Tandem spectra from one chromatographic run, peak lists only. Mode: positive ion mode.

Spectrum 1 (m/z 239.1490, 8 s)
82.9860 12
90.9560 8
93.0879 8
98.9789 27
108.9644 28
110.9606 8
116.9911 15
126.9740 36
135.0000 8
138.9711 8
144.9825 28
153.0071 15
154.9713 8
162.9938 100
164.9975 12
172.9797 13
173.9898 10
182.9642 17
190.9888 40
200.9715 24
218.9828 35
224.9385 8

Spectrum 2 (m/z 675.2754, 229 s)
145.0638 16
175.0732 16
194.1778 15
219.0656 20
239.0770 17
240.1263 15
263.1230 24
285.1537 18
339.1231 22
341.1359 100
342.1427 31
343.1480 33
344.1494 23
351.2078 18
352.1771 15
355.1101 39
357.1292 85
358.1398 21
359.1443 75
361.1572 18
373.1581 20
460.2282 17

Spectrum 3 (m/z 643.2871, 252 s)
109.0736 5
209.0927 8
229.1118 5
241.1465 5
266.1623 5
267.1404 9
268.1378 5
287.1429 7
307.1274 10
312.1404 5
323.1239 7
323.1838 6
324.1578 5
325.1404 36
326.1450 14
337.1033 5
339.1184 22
340.1252 5
341.1367 100
342.1430 28
343.1507 58
344.1562 17

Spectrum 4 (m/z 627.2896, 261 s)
105.0752 3
119.0885 2
120.0841 2
132.9841 3
146.0686 2
187.0424 3
197.0970 5
198.1169 2
234.8449 2
250.1440 2
283.0568 3
307.1295 4
323.1264 11
323.1835 4
324.1316 5
324.7470 2
325.1410 100
326.1425 24
327.1492 5
328.9554 2
330.2437 3
371.0845 3

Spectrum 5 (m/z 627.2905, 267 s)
121.0487 2
121.0662 2
167.0849 3
215.0442 2
221.1004 2
225.2813 2
237.1594 2
266.1266 2
269.0433 2
280.1036 2
300.0830 2
307.1344 3
311.1752 2
323.1258 19
324.1290 6
325.1404 100
326.1460 15
327.1487 5
448.2211 2
627.2891 3

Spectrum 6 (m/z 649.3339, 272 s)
147.0817 8
212.1161 4
229.0986 5
274.3351 5
323.1238 26
324.1269 10
325.1395 16
326.1440 7
327.1556 12
337.1036 14
345.1670 17
346.1699 5
347.1200 23
347.1842 100
347.2440 8
348.1218 5
348.1852 39
349.1994 10
350.2066 7
351.2154 11
353.1547 4
363.1424 6

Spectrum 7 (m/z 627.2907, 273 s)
126.0086 5
186.0923 5
204.0789 5
263.1456 5
269.1498 5
294.3366 5
298.0656 5
299.1231 6
304.1988 5
307.1292 26
308.1312 5
323.1252 93
324.1299 28
325.1404 100
325.1956 6
326.1162 5
326.1455 15
327.1544 12
341.1344 14
347.1855 11
386.2112 5
389.1508 5

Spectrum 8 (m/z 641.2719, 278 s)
137.0936 5
161.9224 6
246.1205 5
278.3270 5
309.1439 37
310.1439 8
323.1241 10
324.1227 8
325.1410 20
325.1987 11
326.1415 17
327.1573 29
327.2086 6
328.1634 12
329.1697 8
337.1056 100
338.1080 18
339.1181 11
340.1169 7
341.1376 12
343.1482 7
344.1551 7

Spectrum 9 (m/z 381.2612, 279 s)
95.0486 10
107.0857 10
111.0395 11
121.1007 11
129.0690 11
161.0963 11
185.0117 10
206.0743 10
215.0866 11
242.0892 12
249.0418 10
250.0969 12
261.0600 11
284.1350 11
317.0663 10
320.9896 12
361.2372 27
362.2390 10
363.2485 55
364.2541 12
379.2508 29
381.2606 100

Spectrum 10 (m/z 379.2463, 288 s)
83.0863 6
95.0496 6
109.0281 6
116.0601 6
117.0731 6
133.0988 6
135.0807 6
143.0429 6
149.0992 6
166.0768 7
181.0638 6
193.0933 9
219.0734 6
253.1017 9
265.0869 6
285.1098 6
289.0706 6
303.0970 7
320.1389 6
345.1578 7
361.2325 8
379.2466 100

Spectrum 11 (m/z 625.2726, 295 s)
127.9529 5
137.0936 5
149.0920 5
168.0398 5
180.1049 5
223.0258 5
225.0908 6
267.1495 5
298.1461 5
307.1317 6
316.1750 5
321.1123 7
322.1158 5
323.1236 54
324.1307 27
325.1406 100
325.2131 8
326.1438 31
326.1829 5
327.1535 9
328.6564 5
341.1493 6

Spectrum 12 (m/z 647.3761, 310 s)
83.0536 5
149.0629 4
207.1199 4
234.1933 4
277.1758 6
329.1701 8
330.1803 7
331.1855 9
332.1931 5
333.1625 5
333.2045 8
335.1831 100
336.1849 22
337.1070 23
337.1331 5
337.1815 7
337.2356 6
338.1056 8
349.1959 5
351.1767 4
369.1543 4
407.1726 4

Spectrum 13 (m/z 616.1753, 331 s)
101.0614 15
105.0365 15
123.0891 15
129.0733 13
179.0685 15
237.0189 14
306.0945 15
307.1294 26
309.1467 42
318.1006 16
329.1143 56
329.1693 51
330.1199 17
331.1299 18
333.2082 15
335.2207 27
337.0980 15
527.1155 14
557.1595 58
558.1659 20
559.1659 15
616.1730 100

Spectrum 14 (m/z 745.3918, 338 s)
119.0846 21
129.1091 11
135.0808 15
149.0945 12
178.0885 11
187.0779 12
226.1568 12
259.0471 11
264.1268 12
309.1396 11
328.3178 11
331.1859 31
332.1929 23
344.0880 11
361.2437 13
393.0345 14
402.8128 11
415.2240 15
437.1945 100
438.2066 19
439.2611 13
678.9796 11

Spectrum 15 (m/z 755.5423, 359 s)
105.0692 7
153.1288 8
201.0883 7
201.1278 7
264.8735 7
287.0331 8
296.9752 7
321.1393 7
331.2670 9
347.0071 8
371.1986 7
378.2249 7
388.2726 7
389.2104 8
389.2652 100
390.2701 22
391.2748 12
400.9199 9
412.2388 8
416.3983 7
459.2308 8
541.1923 8

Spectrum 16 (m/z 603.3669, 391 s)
129.0710 4
131.0478 4
155.0910 4
165.0797 4
165.1308 4
175.1539 4
217.0466 4
277.2146 4
278.1918 4
289.0580 4
305.2149 6
313.1785 100
314.1817 15
314.3398 22
315.1924 7
315.3440 4
317.2052 4
335.1547 4
336.1572 4
385.2360 4
559.3368 5
569.3052 4

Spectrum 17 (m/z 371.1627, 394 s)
88.0735 7
95.0836 6
115.9703 6
118.0883 13
122.0836 8
163.1034 8
164.9210 6
172.9872 8
196.0492 6
203.0919 8
212.0990 6
213.0061 6
213.1163 6
224.9775 8
231.1011 8
234.0872 7
253.1589 7
282.3142 6
298.3025 8
324.3238 15
326.3412 100
371.1635 10

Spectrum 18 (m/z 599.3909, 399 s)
95.0838 7
139.0724 7
147.0388 7
161.0892 8
219.0308 8
245.0775 12
301.1411 100
302.1483 12
309.1216 8
313.1257 7
319.1163 8
319.1518 7
320.2536 23
321.2469 14
322.2646 8
338.1046 7
346.2973 8
359.0790 7
451.0387 8
541.2445 7
597.3120 9
597.4562 7

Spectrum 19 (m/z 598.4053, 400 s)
61.0684 14
209.1189 14
225.0818 16
249.2050 13
299.1682 11
301.1403 100
301.1830 11
302.1460 24
304.2334 12
320.2524 29
320.3169 13
321.2581 28
322.2565 12
323.1015 13
327.1374 15
351.2409 13
415.0446 12
427.3155 11
429.2078 14
432.2442 13
480.2715 12
491.3166 12

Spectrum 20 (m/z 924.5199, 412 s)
87.0462 7
177.0897 8
280.9330 8
319.2113 9
337.1065 7
339.2450 7
344.9776 19
351.1517 6
362.9821 21
406.0283 27
457.3157 7
501.2625 7
506.9977 7
528.7737 8
577.2089 7
623.8329 7
668.1043 7
696.4894 7
751.3162 7
836.0160 7
846.4631 7
922.0021 100

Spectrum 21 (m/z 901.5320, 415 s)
159.0092 7
225.1268 7
235.1104 6
247.0229 7
262.2540 17
317.0419 6
322.9919 7
347.1444 6
366.0361 16
384.0414 18
466.8923 6
500.4820 29
501.4863 12
518.4927 100
519.4970 43
520.5068 9
580.3086 6
793.3257 6
822.4749 6
823.4662 6
864.3591 7
901.5289 9

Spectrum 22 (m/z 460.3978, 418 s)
77.0068 10
107.0468 8
123.1135 11
144.1107 11
162.1123 19
164.9211 8
170.0948 9
201.0857 8
227.9571 9
236.1386 9
237.1294 8
245.1113 7
269.2299 7
287.1916 10
295.0841 9
306.2306 8
349.2698 7
419.1859 8
423.2657 10
458.3242 8
458.3881 10
460.3986 100

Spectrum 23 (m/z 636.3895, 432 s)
107.9680 6
139.0369 7
161.0207 8
196.8628 10
237.1170 8
250.1443 6
297.1569 6
303.1804 6
322.2648 12
324.1315 7
335.2823 11
335.7650 7
336.2533 11
337.1040 100
337.2783 7
338.1088 34
339.1700 7
349.0653 6
397.2666 6
416.0861 6
453.3203 7
522.4167 6

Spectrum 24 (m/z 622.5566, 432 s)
121.1058 6
135.0000 5
169.0463 5
178.9942 5
267.1723 6
305.9835 5
320.7833 5
321.2399 11
322.1312 6
322.2718 100
323.2736 32
324.2852 14
326.3326 5
331.9730 5
338.1002 6
376.0632 6
433.1789 5
435.1007 5
466.2307 5
523.2440 5
582.1628 5
620.4419 7

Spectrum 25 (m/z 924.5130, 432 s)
264.0009 13
282.7988 11
337.0958 11
344.9718 42
348.9242 12
362.9849 24
388.0174 12
396.7556 12
406.0261 67
406.7041 11
407.0340 16
518.4982 13
537.8173 14
551.7734 13
562.7684 10
655.0109 11
678.0270 11
707.1273 14
757.2183 12
762.7915 10
922.0105 100
922.1520 13

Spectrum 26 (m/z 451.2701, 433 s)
105.0713 12
135.1202 14
146.9929 16
149.1602 17
152.9986 13
161.0511 14
163.1413 14
200.8772 13
262.2546 100
263.2556 27
265.2719 13
277.1381 12
303.0595 13
322.2755 13
322.9895 23
323.9944 12
347.0001 14
355.2093 13
363.9580 12
366.0392 18
393.3226 13
449.3202 16

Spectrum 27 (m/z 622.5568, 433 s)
124.0218 7
164.0722 8
193.1074 7
212.9772 8
213.0179 8
226.0703 9
253.1053 7
263.1781 9
277.1712 7
297.1674 7
321.1219 8
321.2401 17
322.2715 100
322.8090 7
323.1055 7
323.2772 34
337.1006 14
350.2923 8
381.3089 7
407.1897 8
541.2485 7
545.2144 7

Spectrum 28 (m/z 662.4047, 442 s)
141.0601 3
156.1470 3
198.8621 3
276.9560 3
291.2279 3
294.9373 3
335.1436 3
335.2025 4
335.2548 3
337.1053 100
337.1703 3
338.1090 18
338.2027 4
348.2878 12
349.2884 5
352.9387 3
355.1342 3
396.0553 3
467.0339 3
506.2958 3
540.4669 3
555.3234 3

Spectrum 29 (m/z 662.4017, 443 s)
145.1069 11
157.1023 9
173.0526 10
173.0761 9
180.0917 11
217.0549 9
244.1164 9
269.1483 10
272.9544 12
287.8758 10
292.2261 9
335.2571 25
337.1051 100
337.1620 12
338.1098 33
339.1109 18
339.2124 9
343.2184 11
348.2939 11
350.2891 9
444.7318 11
463.3296 9

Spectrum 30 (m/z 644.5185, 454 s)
79.0560 12
110.1060 11
126.0320 14
224.0173 12
256.2585 26
262.2549 86
263.2559 16
280.2274 12
280.2635 31
334.3752 13
364.9027 15
369.2925 22
448.7484 12
500.4865 100
501.4826 45
502.4896 14
518.4951 83
519.4969 42
519.5765 17
520.5080 28
522.5305 14
625.5007 13

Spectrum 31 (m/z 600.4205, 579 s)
98.0588 7
117.0907 6
118.0261 10
119.9995 11
144.0000 7
145.9777 8
149.0778 6
227.0909 7
244.8535 7
298.2173 6
301.2216 7
302.8073 6
303.1903 22
304.2237 7
342.1262 6
342.2018 98
343.2020 30
382.2065 7
397.1881 7
414.1672 6
418.7146 7
600.4224 100

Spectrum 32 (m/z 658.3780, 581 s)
99.1144 11
138.0634 11
167.0465 9
190.0229 11
208.8917 9
239.1290 10
255.1582 9
271.1147 11
281.1128 9
301.3173 11
311.1928 10
329.1572 10
342.2004 56
343.1971 20
385.1723 10
390.1546 9
424.3822 10
446.1240 8
453.3275 11
516.4901 9
600.4218 100
601.4218 50

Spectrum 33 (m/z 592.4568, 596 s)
80.9515 12
112.1220 11
163.0784 12
175.0364 13
198.8636 15
199.9967 13
213.0530 12
216.1514 15
223.0947 11
251.0291 13
281.1339 12
285.2014 11
310.3007 12
313.2505 12
334.2338 56
337.1077 15
396.7804 12
460.3019 12
543.6614 13
586.9175 15
589.3932 15
592.4560 100

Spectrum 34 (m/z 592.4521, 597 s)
134.9999 10
146.9999 11
237.1445 12
240.8506 10
244.8405 10
253.1082 10
279.2431 9
309.3236 9
310.3068 10
334.2328 42
334.2868 11
335.2397 16
346.0708 9
352.8973 10
364.9860 10
369.2060 10
394.2255 10
400.1759 9
432.8685 10
562.1220 10
575.0954 10
592.4527 100

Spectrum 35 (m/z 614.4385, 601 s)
80.9301 10
111.1203 11
116.0777 10
129.9896 10
165.0850 11
183.7869 10
230.9990 10
233.0266 10
253.1375 10
256.8227 16
279.9620 10
285.0102 10
303.1909 34
311.1558 11
319.1451 13
336.9472 11
356.2200 98
357.2199 26
358.2240 11
360.7614 10
374.2271 10
614.4386 100

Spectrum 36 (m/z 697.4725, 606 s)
138.9105 17
140.9044 13
170.9671 14
191.1869 19
214.0433 14
229.0480 13
229.1443 16
313.1571 14
337.1144 13
350.9438 13
383.2600 13
384.7910 13
385.1810 14
405.2706 13
427.2505 18
457.2952 14
522.2219 13
591.4377 13
667.4650 52
668.4640 13
677.0352 14
697.4745 100

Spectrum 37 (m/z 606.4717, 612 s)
152.0072 9
169.0340 11
172.0139 8
196.8565 8
233.0247 11
238.0186 10
258.8305 9
280.2682 10
287.0005 8
294.8596 10
343.1790 8
346.2830 9
348.2505 45
348.3019 15
349.2599 9
349.2894 13
350.2560 9
448.3499 9
459.2665 9
557.5242 9
604.4935 9
606.4685 100

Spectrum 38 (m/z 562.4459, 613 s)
132.9870 5
147.0201 6
151.0138 6
166.0468 5
167.9451 6
175.0857 6
196.8663 5
197.0755 5
220.9534 6
242.8516 7
248.8138 5
256.8196 9
266.0567 5
281.8478 6
282.2747 5
299.1281 5
320.2202 9
506.4240 5
557.5430 9
559.5262 19
560.5157 6
562.4439 100

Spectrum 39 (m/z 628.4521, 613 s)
108.0531 8
148.9373 8
178.8991 9
208.8927 9
211.0876 8
228.0988 8
230.1449 9
233.0733 10
241.1292 9
279.1245 9
303.1920 15
370.1590 8
370.2339 100
370.2824 13
371.1770 11
371.2362 26
372.2266 9
424.9535 10
529.4892 10
567.4055 8
570.6680 9
628.4564 52

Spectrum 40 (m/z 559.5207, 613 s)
112.0947 34
125.1292 36
140.0801 31
149.1314 36
166.1005 30
186.0143 34
198.8672 36
207.2039 32
223.1988 30
232.9792 32
242.8485 32
249.1604 43
266.0340 33
270.2787 32
289.2950 34
313.1613 36
317.1313 39
320.2195 51
338.2346 32
384.1370 44
539.5002 35
559.5221 100

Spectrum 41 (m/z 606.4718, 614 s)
95.0858 5
123.0808 3
123.9955 3
147.0149 3
174.0272 3
179.9002 3
253.2451 3
277.2215 4
279.8186 4
281.2083 10
298.8840 3
303.2402 4
308.7411 4
328.2733 4
348.2514 38
348.3074 3
349.2567 10
369.2416 3
417.2414 3
446.9156 4
549.4409 4
606.4709 100

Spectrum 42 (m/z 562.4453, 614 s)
80.9534 9
99.0832 9
101.0738 11
181.0806 9
190.0593 9
219.0340 10
249.1613 9
282.2709 15
293.1656 9
299.1177 11
300.1672 9
300.8116 10
300.9667 10
311.2470 9
320.2215 27
337.0989 12
359.0342 9
378.9959 10
388.1486 9
390.1838 9
559.5168 15
562.4446 100

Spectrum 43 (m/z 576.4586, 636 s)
96.9302 9
123.0409 9
139.0746 10
142.9376 10
158.9667 11
162.9919 9
164.9243 9
172.1179 10
176.0651 9
181.0829 11
196.8672 16
198.8623 10
203.0553 8
227.0338 8
229.1112 9
239.0835 8
267.2636 8
334.2350 20
457.3165 8
494.1988 9
551.2933 8
576.4584 100

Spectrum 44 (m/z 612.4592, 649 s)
135.0071 7
147.0147 8
195.1072 8
196.0051 8
198.8736 9
233.0244 10
239.0867 9
255.0479 8
289.1425 7
309.3243 8
310.3300 8
338.0607 8
338.1118 9
339.0006 9
370.0629 9
370.2346 68
370.8306 9
371.2333 18
475.3798 7
525.2977 8
534.0540 8
612.4568 100

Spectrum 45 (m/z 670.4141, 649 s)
80.9461 9
125.1001 8
142.9387 8
162.8880 9
189.0164 8
190.0207 8
219.1013 9
239.1205 9
265.1168 8
295.1528 8
303.0010 9
319.0168 8
333.1990 8
365.1844 8
370.2611 15
371.2392 9
385.1423 8
612.4583 100
613.4559 40
613.5181 9
614.4673 9
670.4182 8

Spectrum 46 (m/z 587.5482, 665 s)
85.0678 11
87.9799 15
99.0297 9
121.0645 12
135.0164 12
142.9007 9
163.9629 12
168.0737 11
198.8624 18
205.1115 12
206.1005 10
219.1837 10
249.1459 10
260.9868 12
287.1448 10
327.1561 11
343.2263 11
358.9697 9
459.3315 18
473.3103 12
519.3055 9
587.5483 100

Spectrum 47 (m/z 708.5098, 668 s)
134.9978 15
147.0122 18
288.0043 15
292.8860 16
355.1682 15
417.2634 15
438.2624 16
439.2032 17
487.1799 15
495.2657 82
495.3217 20
496.2726 41
496.3399 16
551.3294 94
552.3275 40
552.4140 17
607.3919 100
608.3942 71
609.4083 25
663.4526 91
664.4489 34
708.5081 15

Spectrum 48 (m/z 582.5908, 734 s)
77.9446 9
134.0177 12
146.9107 9
149.0070 13
164.1611 12
200.8600 10
233.0268 11
258.8230 10
267.1266 11
281.2924 40
282.2792 100
283.2800 15
284.2831 12
297.1533 11
299.3054 49
300.3156 19
313.0862 12
315.1648 10
537.5315 22
538.5502 10
563.4705 10
580.5066 11

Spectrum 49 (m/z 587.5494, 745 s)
80.9480 14
104.0107 13
107.9643 15
113.0756 13
122.0378 14
123.0412 15
150.0700 14
190.0184 14
216.9229 13
226.9535 23
230.9962 17
256.8266 14
271.2110 13
276.8809 13
279.1513 15
311.2017 13
328.0778 19
337.1008 16
353.1490 15
459.3017 15
585.3253 14
587.5522 100

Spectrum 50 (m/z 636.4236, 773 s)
63.9839 15
87.9758 13
123.0757 14
162.0663 14
183.0482 12
184.9924 13
206.8890 13
217.0777 12
218.9260 16
231.0763 14
233.0294 17
256.8181 15
262.2589 17
294.9603 14
334.8359 16
345.1093 15
345.8741 12
433.3432 15
488.9434 15
633.4357 15
634.4067 18
636.4153 100

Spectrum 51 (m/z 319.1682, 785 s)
97.1361 14
106.0664 13
146.0910 10
155.0616 13
179.0935 11
182.0934 11
212.0998 13
213.1142 35
214.1183 13
215.1183 10
216.1431 12
220.1094 11
223.0982 12
236.1000 10
237.1135 40
238.1149 11
260.1886 10
278.1414 19
302.1385 22
303.1818 16
313.8586 12
319.1688 100

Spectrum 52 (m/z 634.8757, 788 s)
158.9651 53
208.9010 14
216.9237 32
226.9515 100
229.9637 19
270.2162 13
283.2542 12
292.9100 12
296.8629 12
321.0830 13
350.2444 12
352.2487 15
353.2082 15
354.2063 12
362.9253 34
363.1473 14
381.9734 12
396.2181 14
437.2396 12
438.2378 14
456.2378 18
535.4745 17

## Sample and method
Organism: Porites
MS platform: maXis
Study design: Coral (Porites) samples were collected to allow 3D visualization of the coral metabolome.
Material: coral tissue
Study: 3D Coral Metabolomics
